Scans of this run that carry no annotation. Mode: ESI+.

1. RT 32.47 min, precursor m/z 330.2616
98.9793  1000; 277.2106  146; 207.1215  63

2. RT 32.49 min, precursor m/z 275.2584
202.0491  1000; 201.0487  449; 257.2687  339; 78.0476  249; 257.2612  226; 201.0426  200; 57.0724  159; 71.0849  119

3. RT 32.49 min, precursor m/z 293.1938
149.0214  1000; 91.0534  831; 149.0332  366; 183.0397  222; 201.0441  155; 65.0453  132; 65.0404  66

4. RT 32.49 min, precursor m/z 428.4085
171.1310  1000; 102.0893  290; 256.2551  153; 199.1605  135

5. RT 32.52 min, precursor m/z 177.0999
94.8980  1000; 59.9348  521; 57.9375  492; 135.9198  431; 80.0514  187; 72.9392  178; 177.0981  139; 55.9420  117; 65.0436  84; 135.9299  61; 56.9656  39

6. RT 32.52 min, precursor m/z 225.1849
209.0286  1000; 192.9977  853; 164.9695  179; 121.0049  161; 166.9854  154; 105.0327  153; 211.0076  96; 134.0064  78; 192.0083  74; 191.0170  73; 135.0147  72; 162.9474  51; 147.0533  48; 123.1176  44; 210.1208  38; 208.0129  38; 197.0935  37; 85.9370  37; 178.9831  36; 177.9725  35; 84.9579  24; 73.0472  23; 70.0664  22; 61.0096  21

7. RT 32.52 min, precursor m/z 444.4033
227.1994  1000; 199.1713  534; 175.0215  82

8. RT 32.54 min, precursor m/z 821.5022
821.5028  1000; 804.5040  742; 251.1423  401; 700.3808  372; 105.0674  202; 133.0933  65; 329.1939  51

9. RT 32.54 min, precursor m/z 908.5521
908.5441  1000; 251.1396  118; 891.5425  111; 177.1084  64; 331.1801  58; 309.1832  56; 891.4808  48; 787.5065  45; 253.1646  38; 329.1952  29; 313.1788  28; 105.0725  8

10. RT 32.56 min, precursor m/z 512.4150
495.3912  1000; 327.2091  395; 133.0853  279; 177.1149  260; 89.0611  249; 495.3598  174; 301.2543  108; 71.0830  105; 283.1679  105; 85.1050  72; 495.4286  69; 257.2341  50; 57.0706  24

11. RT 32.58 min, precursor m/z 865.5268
865.5372  1000; 848.5126  323; 133.0747  16

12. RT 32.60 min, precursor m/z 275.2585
202.0426  1000; 154.0688  349; 257.2681  113; 55.9355  105; 201.0490  100; 184.0396  95

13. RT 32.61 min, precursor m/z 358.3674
341.0934  1000; 340.3552  832; 341.0846  333; 341.1016  333; 165.0674  116; 152.0618  111

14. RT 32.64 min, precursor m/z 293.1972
91.0539  1000; 149.0219  548; 201.0459  376; 215.0656  304; 201.0572  98; 83.0488  84; 65.0417  74; 109.0987  72; 107.0871  72; 125.0079  51; 101.0553  23

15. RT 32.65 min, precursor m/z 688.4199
567.3239  1000; 463.2568  627; 671.4061  576; 359.2098  343; 671.4893  341; 463.2768  312; 343.0090  290; 671.3594  256; 345.0146  245; 177.1212  228; 177.1106  210; 433.0811  206; 253.1527  196; 357.0695  187; 503.2691  185; 269.0003  162; 133.0831  161; 105.0688  160; 431.0738  154; 225.1243  148; 463.2290  142; 432.1040  137; 671.4313  128; 375.2217  128; 341.0303  122; 269.1708  108; 477.2958  108; 209.0341  95

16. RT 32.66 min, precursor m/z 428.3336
319.3057  1000; 336.3435  463; 271.1524  416; 256.2687  404; 175.1439  334; 240.2332  261; 228.2337  254; 95.0883  246; 57.0711  191; 85.0315  78; 55.0571  62

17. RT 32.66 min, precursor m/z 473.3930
336.3169  1000; 354.3317  428; 379.1768  354; 379.1397  266; 319.3029  162; 83.0868  124; 151.1105  112; 319.2903  81

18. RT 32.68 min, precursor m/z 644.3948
523.3027  1000; 644.4025  938; 315.1705  568; 627.3549  563; 419.2511  409; 105.0692  346; 133.0820  202; 399.2603  200; 315.1894  200; 89.0589  189; 627.4617  188; 269.1504  123; 523.3344  114; 209.1288  108; 627.3810  94; 329.1903  91; 419.2215  77; 225.1236  56; 389.9990  49; 165.0837  32

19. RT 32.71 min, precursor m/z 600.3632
415.2531  1000; 583.4302  869; 271.1548  768; 375.2122  618; 600.3720  581; 559.2076  541; 479.2727  376; 133.0857  359; 105.0717  251; 177.1117  250; 311.3033  245; 89.0609  216; 479.2965  215; 311.2897  188; 215.1282  156; 215.1440  144; 565.4808  117; 85.1029  91; 327.1852  89; 173.0881  65; 169.1852  64; 311.2763  43; 165.0974  42; 57.0721  37; 121.0601  36; 121.0710  36; 251.1482  26

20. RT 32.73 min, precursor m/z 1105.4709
1105.4595  1000; 1069.7002  110; 155.0690  71; 241.1135  35; 69.0343  19; 241.0993  17

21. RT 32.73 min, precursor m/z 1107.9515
1107.9561  1000; 711.2487  60; 453.1565  36; 926.8998  34; 195.0574  8

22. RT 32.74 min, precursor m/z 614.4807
614.4767  1000; 597.4431  815; 359.0632  281; 281.0505  207; 357.0555  206; 358.0761  197; 315.2859  162; 415.2615  159; 223.0792  156; 133.0845  139; 177.1115  130; 89.0607  123; 267.0052  106; 267.9984  85; 73.0490  79; 359.0455  74; 356.0672  74; 71.0881  66; 147.0691  63; 355.0654  49; 269.0153  43; 57.0717  39; 357.0818  37; 85.0967  36; 268.9882  32; 133.0962  30; 489.7051  29; 402.9931  26

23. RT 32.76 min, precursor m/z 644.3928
419.2346  1000; 459.2915  719; 419.2541  597; 523.2993  584; 627.3395  548; 89.0615  309; 133.0882  307; 627.4800  274; 105.0682  243; 165.0919  187; 149.0962  178; 459.2687  156; 315.1655  129; 271.1582  120; 315.1813  97; 627.3774  91; 209.1347  79; 265.1577  59

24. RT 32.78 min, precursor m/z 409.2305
252.0435  1000; 251.0479  877; 154.0710  208; 251.0316  141; 252.0651  100; 279.0463  70; 216.0311  62; 69.0454  52; 77.0419  46; 80.9530  38; 153.0728  26; 152.0635  26

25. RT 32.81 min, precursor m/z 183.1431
115.0546  1000; 80.9715  429; 56.9448  359; 105.0320  325; 96.9358  273; 168.0771  231; 140.0428  188; 98.9866  158; 77.0410  139; 55.9355  119; 65.0431  96; 141.0618  94; 97.9688  79

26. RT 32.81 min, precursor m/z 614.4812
283.0413  1000; 133.0902  686; 283.0484  600; 89.0623  561; 268.9967  390; 597.4219  291; 149.0583  290; 57.0743  270; 177.1161  158

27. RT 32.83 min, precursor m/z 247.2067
124.0868  1000; 229.1963  145; 140.9847  113; 148.0870  105; 107.0631  79; 168.9302  74; 91.0531  55; 84.9600  53; 167.9878  49; 165.1120  49; 66.0342  47; 100.9611  38; 83.0617  35; 157.0515  24

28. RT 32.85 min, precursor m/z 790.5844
790.5909  1000; 591.3686  155; 591.3445  101; 133.0847  48; 89.0599  39; 177.1194  14; 221.1400  13; 773.5458  8; 361.0381  6

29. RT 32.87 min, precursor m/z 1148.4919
1148.4996  1000; 557.2133  228; 155.0602  120; 155.0716  60

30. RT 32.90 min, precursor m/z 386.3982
386.3961  1000; 341.0925  269; 153.0746  108; 165.0820  56; 80.9504  26; 228.1005  22; 152.0601  18; 121.0639  16

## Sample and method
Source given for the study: vinegar
Instrument: Agilent 5977B,  TripleTOF5600
Material: commercial vinegar
Title: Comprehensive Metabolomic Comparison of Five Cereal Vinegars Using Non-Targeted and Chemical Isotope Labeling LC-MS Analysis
